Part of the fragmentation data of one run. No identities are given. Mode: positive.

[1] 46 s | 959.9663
       M/Z  abundance
   959.977        100
   957.997         23
   901.139          7
   789.998         13
   764.805         11
   728.692          6
   717.558          5
   706.968         10
   644.996         11

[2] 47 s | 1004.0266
       M/Z  abundance
   946.011          7
   944.990         19
   944.688          9
   943.991        100
   716.924          5
   644.007          7
   216.916         14

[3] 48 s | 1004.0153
       M/Z  abundance
   999.616         12
   946.097          6
   946.030          5
   944.986         19
   944.104          5
   944.001        100
   825.854          5
   762.518          8
   638.088          9
   629.991          6
   622.031          6
   620.937          7
   509.894          5
   308.779          8
    84.081         12

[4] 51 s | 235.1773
       M/Z  abundance
   235.180        100
   207.061          7
   205.967          3
   199.016          6
   125.029          5
    86.101         14

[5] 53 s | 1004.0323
       M/Z  abundance
   957.049         11
   946.580          5
   945.010         20
   944.302          7
   944.012        100
   943.983         82
   868.652         10
   718.571          7
   644.011         12
   601.737         11
   273.052         15
   267.127         13
   253.107         10

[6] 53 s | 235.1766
       M/Z  abundance
   213.004         82
    86.099        100

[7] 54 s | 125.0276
       M/Z  abundance
   125.030        100
   107.088         18
    97.040         17
    84.962         20

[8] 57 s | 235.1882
       M/Z  abundance
   212.961         35
   199.133         35
   166.970         18
   125.028         37
    86.098        100

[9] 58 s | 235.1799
       M/Z  abundance
   235.178        100
   140.072         13
   125.036         16
    87.102         17
    86.099         32

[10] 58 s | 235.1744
       M/Z  abundance
   225.065         48
   194.981         58
   172.949         46
   167.806         15
    86.097        100

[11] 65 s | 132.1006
       M/Z  abundance
   132.102        100
    98.989         18
    86.095         17

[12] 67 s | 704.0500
       M/Z  abundance
   646.681          9
   646.029         11
   645.020         31
   644.018        100
   622.022          6
   617.110          8
   603.414          7
   589.897         11
   584.465          9
   515.849          8
   485.339         12
   455.781          5
   390.789          5
   193.095         10

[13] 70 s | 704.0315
       M/Z  abundance
   646.031          7
   645.009         24
   644.006        100
   629.029          4
   602.008          9
   584.854          7
   543.236          7
   517.996          6
   483.012          5
   435.864          5
   427.001          5
   406.177          4
   270.991         11
    84.079         11

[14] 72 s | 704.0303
       M/Z  abundance
   645.014         23
   644.016        100
   406.892         10
   386.120         12
   372.388          5
   314.818         10
   311.106         14
   111.955          5

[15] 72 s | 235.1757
       M/Z  abundance
   228.956        100
   179.029         71
    86.106         31

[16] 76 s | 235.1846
       M/Z  abundance
   235.181        100
   218.111          5
   217.112          3
   211.982          4
   175.103          4
   152.938          7
    86.096         16

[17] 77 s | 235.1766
       M/Z  abundance
   235.180        100
   173.085          2
   161.917          7
   159.118          6
   150.951          8
   125.034          7
    86.097          7

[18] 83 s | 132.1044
       M/Z  abundance
   132.102        100
    86.096         22

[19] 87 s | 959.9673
       M/Z  abundance
   959.974        100
   958.005          6
   955.901          9
   858.045         14
   850.212          5
   747.778          7
   725.630          5
   721.962         11
   713.820          9
   679.962         10
   489.934          5
   478.677         12
   422.762         10
   360.922         14
   338.907         19
   274.865         16
   166.042         16

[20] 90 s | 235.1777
       M/Z  abundance
   235.180        100
   224.994          8
   217.105         12
   213.969         10
   177.084          8
   118.071          3
    86.096         26

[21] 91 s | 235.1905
       M/Z  abundance
   212.967         40
   211.978         50
   207.077         38
   147.041         43
    86.096        100

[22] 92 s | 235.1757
       M/Z  abundance
   235.179        100
   215.926          8
   213.965          6
   193.049         12
   177.045          4
    86.096         28

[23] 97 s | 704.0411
       M/Z  abundance
   660.805          6
   656.230         10
   645.003         13
   644.013        100
   461.997         11
   434.883          5
   400.225          6
   373.092          8
    80.949          6

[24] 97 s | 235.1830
       M/Z  abundance
   235.181        100
   198.923          5
   159.987          6
   125.037         13
    86.092          7

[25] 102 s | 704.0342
       M/Z  abundance
   645.015         18
   644.019        100
   643.939          6
   623.028          6
   599.456          7
   526.818          5
   434.830          5
   430.187          5
   391.958         14

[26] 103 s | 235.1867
       M/Z  abundance
   218.116         56
   217.111         36
   207.066         91
   193.006        100
   125.029         35
   110.105         80
    86.094         62

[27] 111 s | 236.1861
       M/Z  abundance
   236.184        100
   231.930         19
   211.927         18
   101.062         17
    86.096         42

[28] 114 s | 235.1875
       M/Z  abundance
   235.184        100
   218.102         17
   212.963         17
   173.081          9
    87.097         11
    86.094         33

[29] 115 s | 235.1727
       M/Z  abundance
   211.943         32
   125.031         23
    87.095         20
    86.098        100

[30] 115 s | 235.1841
       M/Z  abundance
   235.181        100
   217.109          4
   207.016          5
   195.019          3
   181.022          5
    90.980          5
    86.096         26

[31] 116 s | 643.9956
       M/Z  abundance
   606.893         54
   535.805         63
   508.931         52
   332.148         41
   319.844         29
   294.877        100

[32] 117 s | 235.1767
       M/Z  abundance
   194.943         77
   137.100        100
    86.099         72

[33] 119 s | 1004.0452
       M/Z  abundance
   945.998         10
   944.968         14
   943.988        100
   834.373          7
   810.698          6
   792.046          8
   780.883         11
   774.797          6
   714.010         10
   663.053         10
   572.859          9
   377.863          5
    80.945         10

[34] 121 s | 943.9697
       M/Z  abundance
   940.546         39
   814.750         92
   802.047         71
   726.071         39
   678.973         43
   662.744         91
   564.638         40
   554.798         48
   553.587         68
   552.709         81
   546.983        100
   477.840         17
   291.029         73

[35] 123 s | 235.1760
       M/Z  abundance
   235.180        100
   212.989          8
   210.959         11
   163.032          6
   146.125          7
   125.033         11
    86.094         24

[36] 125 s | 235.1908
       M/Z  abundance
   229.991         63
   222.950         57
   194.985         72
   189.047        100
   132.890         71

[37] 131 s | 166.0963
       M/Z  abundance
   166.096        100
   162.002         36
   143.998         63
    84.960         28

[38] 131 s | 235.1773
       M/Z  abundance
   235.176        100
   118.085         14
   111.049         12
    86.102         17

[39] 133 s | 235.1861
       M/Z  abundance
   212.955         60
   208.006         59
   126.035         51
    86.094        100

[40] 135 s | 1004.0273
       M/Z  abundance
   945.967         10
   945.003         26
   943.990        100
   841.869         19
   835.929          8
   804.983         18
   679.993          5
   651.940          7
   644.023         13
   626.848         13
   621.092          9
   580.723          9
   577.223         10
   541.851          4
   511.914          9
   509.932          8
   430.778          8
   178.038         13
    80.948         11

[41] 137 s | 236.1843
       M/Z  abundance
   236.186        100
   231.897          9
   214.019         11
   125.029         13
    99.984         15
    86.096         49

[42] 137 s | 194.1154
       M/Z  abundance
   179.101         74
   135.046         52
   135.030         71
   122.012         57
   118.000        100

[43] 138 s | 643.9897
       M/Z  abundance
   542.914         72
   483.004         55
   406.140         52
   386.727         32
   301.921         53
   204.066        100

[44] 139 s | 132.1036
       M/Z  abundance
   132.102        100
   114.053         14
   113.966         10
    90.976         19
    86.097         75

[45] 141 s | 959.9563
       M/Z  abundance
   959.966        100
   958.034          9
   699.328         11
   618.669         15
   586.611         14
   581.942         18
   577.805          9
   572.107         14
   542.744         16
   470.846          5
   437.991          6
   373.202         15
   355.072          7
   290.928         16

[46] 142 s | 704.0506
       M/Z  abundance
   685.924          7
   645.017         24
   644.011        100
   617.693          6
   493.713         12
   488.788          5
   453.019          8
   412.747          5
   359.028          6
   241.945          8

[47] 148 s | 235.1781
       M/Z  abundance
   235.180        100
   192.940          8
   167.928          5
    87.100         14
    86.095         73

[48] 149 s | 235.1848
       M/Z  abundance
   230.916         77
   225.059        100
   196.982         77

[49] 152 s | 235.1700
       M/Z  abundance
   220.052         36
    87.107          9
    86.096        100

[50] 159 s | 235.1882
       M/Z  abundance
   229.991         29
   228.965         36
   210.961         45
   195.908         57
   158.010         30
   125.101         17
   125.029         40
    86.095        100

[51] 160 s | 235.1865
       M/Z  abundance
   217.111         10
   193.083         19
   184.968         11
   177.083         22
   173.077         23
   125.036         20
   117.997         18
    86.096        100

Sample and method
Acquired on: maXis
This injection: run type: blank
Study: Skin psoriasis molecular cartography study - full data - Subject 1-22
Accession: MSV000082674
